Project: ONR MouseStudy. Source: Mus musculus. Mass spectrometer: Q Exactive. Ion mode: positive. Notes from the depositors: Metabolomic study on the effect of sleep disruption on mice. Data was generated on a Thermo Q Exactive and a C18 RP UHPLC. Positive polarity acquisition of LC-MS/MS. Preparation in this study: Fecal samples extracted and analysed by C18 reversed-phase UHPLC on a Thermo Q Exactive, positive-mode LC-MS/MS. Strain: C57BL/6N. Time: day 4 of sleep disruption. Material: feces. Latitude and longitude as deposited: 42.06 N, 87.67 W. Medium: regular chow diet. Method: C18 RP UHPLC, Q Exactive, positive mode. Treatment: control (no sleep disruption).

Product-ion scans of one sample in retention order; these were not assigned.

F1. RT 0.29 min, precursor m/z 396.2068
strong (>30%): 122.0713 132.1020
medium (5-30%): 100.0757 144.0479 265.1116 276.0899
weak (<5%): 84.0809 123.0750

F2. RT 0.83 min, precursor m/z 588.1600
strong (>30%): 200.0378 246.0428
medium (5-30%): 72.0811 72.9805 112.0872 132.0116 132.8984 151.1330 154.0319 172.0428 227.9536 247.0460 258.1819 326.3346 366.0591 386.0818 455.9326 498.8014 522.1051
weak (<5%): 69.0750 81.0339 343.8701

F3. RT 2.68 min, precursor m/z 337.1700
strong (>30%): 164.0707 182.0813
medium (5-30%): 86.0967 124.0757 136.0759 165.0742 183.0847
weak (<5%): 84.0809

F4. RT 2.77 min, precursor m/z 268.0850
strong (>30%): 227.0592 245.0696 263.0799
medium (5-30%): 171.0330 209.0486 228.0626 246.0729 264.0838
weak (<5%): 81.0701 189.0439

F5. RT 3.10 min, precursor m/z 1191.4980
strong (>30%): 126.0219 337.2522 462.2673
medium (5-30%): 159.1171 199.1483 208.0638 209.1324 213.1638 227.1432 227.1784 319.2418 338.2552 463.2704 480.2777 481.2795 498.2886
weak (<5%): 320.2444

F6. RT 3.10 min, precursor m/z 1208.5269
strong (>30%): 337.2523 462.2672
medium (5-30%): 126.0220 208.0640 209.1325 227.1432 227.1781 319.2416 338.2564 463.2700 480.2779 481.2818 498.2878 499.2901 516.2977
weak (<5%): 159.1169 213.1639 241.1949 320.2452

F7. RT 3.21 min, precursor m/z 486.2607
strong (>30%): 177.0547 265.1544
medium (5-30%): 145.0284 178.0581 266.1576 441.2023

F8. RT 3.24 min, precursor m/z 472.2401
strong (>30%): 180.1019 347.1603
medium (5-30%): 131.0703 181.1052 303.1696 348.1633
weak (<5%): 124.0758 168.0654 304.1726

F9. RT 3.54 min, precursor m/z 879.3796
strong (>30%): 177.0547 323.0911
medium (5-30%): 145.0285 178.0580 248.1280 291.0643 324.0947 411.1909 439.1863 615.2325
weak (<5%): 440.1883

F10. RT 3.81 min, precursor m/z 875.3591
strong (>30%): 177.0546
medium (5-30%): 137.0598 145.0285 167.0704 178.0580 291.1328
weak (<5%): 181.0496

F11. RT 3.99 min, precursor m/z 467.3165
strong (>30%): 81.0700 93.0698 95.0855 105.0700 107.0856 109.1012 110.0716 119.0854 121.1013 133.1009 135.1171 145.1015 147.1167 156.0772 157.1008 159.1168 171.1171 173.1326 175.1482 187.1485 201.1637 215.1431 226.0320 229.1591 289.2161 290.2184 413.3050 467.3223

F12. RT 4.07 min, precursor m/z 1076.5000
strong (>30%): 85.0285 263.0391
medium (5-30%): 97.0285 141.0184 159.0287 171.0289 177.0551 187.1479 203.1801 227.0187 245.0287 457.3303
weak (<5%): 105.0185

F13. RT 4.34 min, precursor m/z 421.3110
strong (>30%): 95.0856 131.0857 145.1012 173.1327 187.1477 199.1481 213.1645 421.3064
medium (5-30%): 81.0699 93.0698 105.0698 107.0855 109.1012 119.0855 121.1010 133.1013 135.1166 147.1168 157.1016 159.1168 161.1326 175.1482 185.1326 189.1641 201.1637 253.1950 267.2109 375.3044

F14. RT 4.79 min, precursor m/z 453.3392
strong (>30%): 81.0699 93.0699 95.0856 105.0698 107.0856 109.1012 119.0856 121.1012 123.1167 131.0854 133.1012 135.1168 140.0681 145.1014 147.1171 159.1170 161.1329 165.0912 173.1322 175.1480 187.1479 201.1634 213.1639 215.1785 413.2664 453.3419
medium (5-30%): 203.1795 411.2495

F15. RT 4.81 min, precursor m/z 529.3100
strong (>30%): 140.0683 529.3090
medium (5-30%): 95.0857 141.0719 142.0260 225.1095

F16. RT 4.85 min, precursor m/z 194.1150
strong (>30%): 95.0492 167.0704 194.1175
medium (5-30%): 58.0656 123.0804 135.0441 149.0598
weak (<5%): 121.0284

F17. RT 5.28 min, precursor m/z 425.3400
strong (>30%): 69.0703 81.0702 85.0286 95.0857 107.0857 109.1013 119.0856 121.1013 123.1168 133.1009 135.1167 147.1170 159.1172 161.1327 165.0912 189.1641 201.1638 425.3452
medium (5-30%): 59.0497 93.0701 145.1017 149.1328 151.0752 163.1485 173.1327 175.1481 187.1489 407.3328

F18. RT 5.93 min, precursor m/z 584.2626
strong (>30%): 299.1383
medium (5-30%): 227.1179 286.1306 300.1417
weak (<5%): 287.1342 584.2625

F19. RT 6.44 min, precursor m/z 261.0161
strong (>30%): 176.0004 194.0110
medium (5-30%): 152.9846 170.9948 195.0148 238.0010
weak (<5%): 201.0760

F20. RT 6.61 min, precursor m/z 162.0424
strong (>30%): 110.0047 114.9802 119.0101 121.0163 132.9907 139.0268 157.9864 162.0434
medium (5-30%): 109.0098 114.9568 116.9730 118.0150 119.0609 120.0557 121.0761 122.0713 122.0844 133.9751 134.9863
weak (<5%): 115.9637 135.0919 156.9909

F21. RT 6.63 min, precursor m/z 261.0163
strong (>30%): 176.0007 194.0113 238.0010
medium (5-30%): 107.0607 152.9844 170.9953 195.0155
weak (<5%): 156.9793 217.0276 219.9911

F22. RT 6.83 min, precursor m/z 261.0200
strong (>30%): 176.0005 194.0112 238.0016
medium (5-30%): 128.9846 152.9844 170.9958 195.0142
weak (<5%): 107.0606 184.9750

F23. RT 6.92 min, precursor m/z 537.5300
strong (>30%): 281.2948 282.2784
medium (5-30%): 283.2827 299.3051
weak (<5%): 300.3085 537.5361

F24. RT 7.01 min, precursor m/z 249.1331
strong (>30%): 124.0871 162.0429 166.0977 207.1247 208.1082 249.1346
medium (5-30%): 81.0702 120.9493 125.0710 125.0902 148.0871 149.0710 150.0661 165.1140 189.0784 190.0974 191.0816 191.1191
weak (<5%): 107.1458 112.1293 113.8584 113.8790 133.9753

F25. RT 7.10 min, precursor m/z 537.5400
strong (>30%): 281.2952 282.2783
medium (5-30%): 283.2817 299.3052

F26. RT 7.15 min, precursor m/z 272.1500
strong (>30%): 230.1405 231.1238 232.0691 272.1506
medium (5-30%): 149.0709 190.0973 213.1143 231.1433
weak (<5%): 56.0649 65.0018 70.9816 80.8686 124.0869 132.0444 148.0872 214.0977 249.8700

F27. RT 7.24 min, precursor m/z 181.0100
strong (>30%): 116.9721 139.9880
medium (5-30%): 98.9614 125.9723 140.9960 148.9621 164.0820
weak (<5%): 57.9353 114.9564 140.0820 141.0659 171.9778

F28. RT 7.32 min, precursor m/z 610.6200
strong (>30%): 281.2942 282.2784 310.3089 327.3371 565.5658
medium (5-30%): 59.0496 64.9778 180.8444 283.2821 299.3047 309.3267 311.3126 566.5644 606.6836
weak (<5%): 57.0340 124.9912 170.0292 191.2151 400.8010

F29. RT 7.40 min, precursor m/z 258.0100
strong (>30%): 87.9771 104.0084
medium (5-30%): 90.9767 105.0037 147.0143 190.0202

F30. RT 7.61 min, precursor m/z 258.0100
strong (>30%): 87.9770 104.0083
medium (5-30%): 80.9480 90.9766 105.0036 147.0142 190.0199

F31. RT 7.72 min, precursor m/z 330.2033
strong (>30%): 124.0870 165.1136 207.1241 266.8729
medium (5-30%): 57.9353 83.0605 148.0870 166.0976 208.1274 226.8780 244.8887 264.8726 284.8835
weak (<5%): 125.0711 125.0908 166.1183 182.8888
